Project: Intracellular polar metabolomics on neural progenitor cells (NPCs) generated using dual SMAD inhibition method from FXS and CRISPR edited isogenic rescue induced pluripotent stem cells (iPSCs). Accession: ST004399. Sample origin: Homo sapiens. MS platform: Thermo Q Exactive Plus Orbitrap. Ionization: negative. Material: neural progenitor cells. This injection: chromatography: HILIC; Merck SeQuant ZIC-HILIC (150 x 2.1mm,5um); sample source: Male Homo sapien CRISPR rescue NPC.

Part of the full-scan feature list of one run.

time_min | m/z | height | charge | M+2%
9.12 | 118.021 | 2.0e5 | - | -
9.12 | 200.056 | 1.5e5 | - | -
9.12 | 110.975 | 1.4e5 | - | -
9.12 | 196.001 | 1.3e5 | - | -
9.12 | 136.032 | 1.2e5 | - | -
9.12 | 185.111 | 1.1e5 | - | -
9.12 | 493.027 | 9.8e4 | 1 | -
9.12 | 147.023 | 8.1e4 | - | -
9.12 | 340.974 | 1.5e5 | - | -
9.14 | 613.140 | 7.8e5 | 1 | 6
9.14 | 73.028 | 6.8e5 | - | -
9.14 | 380.945 | 5.4e5 | 1 | -
9.14 | 207.014 | 5.2e5 | - | -
9.14 | 169.993 | 2.4e5 | - | -
9.14 | 88.011 | 2.0e5 | - | -
9.14 | 317.028 | 1.6e5 | - | -
9.14 | 416.967 | 1.4e5 | - | -
9.14 | 247.967 | 1.3e5 | - | -
9.14 | 137.940 | 1.2e5 | - | -
9.14 | 136.039 | 1.1e5 | - | -
9.14 | 476.933 | 1.0e5 | - | -
9.14 | 357.000 | 1.0e5 | - | -
9.14 | 377.013 | 1.0e5 | - | -
9.14 | 458.923 | 9.3e4 | 1 | -
9.14 | 322.045 | 8.3e4 | - | -
9.14 | 156.066 | 8.0e4 | - | -
9.15 | 248.957 | 1.3e5 | - | -
9.15 | 397.039 | 1.2e5 | - | -
9.15 | 422.901 | 1.0e5 | - | -
9.17 | 165.040 | 7.2e5 | - | -
9.17 | 80.964 | 5.5e5 | - | -
9.17 | 384.964 | 4.9e5 | 1 | -
9.17 | 130.022 | 4.3e5 | 1 | -
9.17 | 184.061 | 2.6e5 | - | -
9.17 | 440.912 | 2.5e5 | 1 | -
9.17 | 460.087 | 2.0e5 | 1 | -
9.17 | 402.974 | 1.6e5 | 1 | -
9.17 | 419.068 | 1.3e5 | - | -
9.17 | 138.055 | 1.1e5 | - | -
9.17 | 148.014 | 8.7e4 | - | -
9.17 | 182.045 | 7.4e4 | - | -
9.17 | 258.038 | 2.7e5 | - | -
9.17 | 427.054 | 8.2e4 | - | -
9.19 | 476.075 | 2.4e5 | 1 | -
9.19 | 401.058 | 1.8e5 | 1 | -
9.19 | 154.050 | 1.8e5 | - | -
9.19 | 315.013 | 1.5e5 | - | -
9.19 | 135.970 | 1.4e5 | - | -
9.19 | 325.945 | 1.1e5 | 1 | -
9.19 | 96.044 | 1.1e5 | - | -
9.19 | 383.047 | 1.0e5 | - | -
9.19 | 116.927 | 9.7e4 | - | -
9.19 | 141.066 | 9.0e4 | - | -
9.19 | 97.039 | 8.9e4 | - | -
9.19 | 122.060 | 8.0e4 | - | -
9.19 | 152.046 | 7.9e4 | - | -
9.19 | 174.066 | 7.9e4 | - | -
9.19 | 402.923 | 2.2e5 | - | -
9.19 | 228.051 | 7.8e4 | - | -
9.19 | 420.934 | 7.6e4 | - | -
9.19 | 399.010 | 7.2e4 | - | -
9.21 | 71.012 | 6.8e5 | - | -
9.21 | 243.027 | 2.1e5 | 1 | -
9.21 | 136.990 | 1.7e5 | - | -
9.21 | 113.034 | 1.1e5 | - | -
9.21 | 122.975 | 1.0e5 | - | -
9.21 | 384.913 | 9.6e4 | 1 | -
9.22 | 390.982 | 1.5e5 | 1 | -
9.22 | 372.971 | 1.2e5 | 1 | -
9.22 | 409.043 | 8.5e4 | - | -
9.24 | 83.012 | 6.7e5 | - | -
9.24 | 166.050 | 2.6e5 | - | -
9.24 | 145.006 | 1.2e5 | - | -
9.24 | 94.992 | 1.2e5 | - | -
9.24 | 135.055 | 9.9e4 | - | -
9.24 | 406.903 | 8.5e4 | 1 | 14
9.26 | 102.026 | 7.8e5 | - | -
9.26 | 96.976 | 6.8e5 | - | -
9.26 | 74.992 | 4.6e5 | - | -
9.26 | 232.924 | 1.8e5 | - | -
9.26 | 442.963 | 1.8e5 | 1 | 9
9.26 | 165.066 | 1.6e5 | - | -
9.26 | 284.974 | 1.1e5 | - | -
9.26 | 130.997 | 1.0e5 | - | -
9.26 | 112.011 | 9.9e4 | - | -
9.26 | 91.039 | 7.4e4 | - | -
9.29 | 174.954 | 1.5e5 | - | -
9.29 | 103.027 | 1.4e5 | - | -
9.29 | 179.034 | 1.1e5 | - | -
9.29 | 125.043 | 9.2e4 | - | -
9.29 | 101.026 | 8.0e4 | - | -
9.29 | 344.976 | 7.1e4 | - | -
9.31 | 80.964 | 5.6e5 | - | -
9.31 | 91.029 | 5.1e5 | - | -
9.31 | 99.019 | 1.6e5 | - | -
9.31 | 171.040 | 1.6e5 | - | -
9.31 | 233.078 | 1.4e5 | - | -
9.31 | 94.982 | 1.1e5 | - | -
9.31 | 150.041 | 1.1e5 | - | -
9.31 | 101.020 | 1.0e5 | - | -
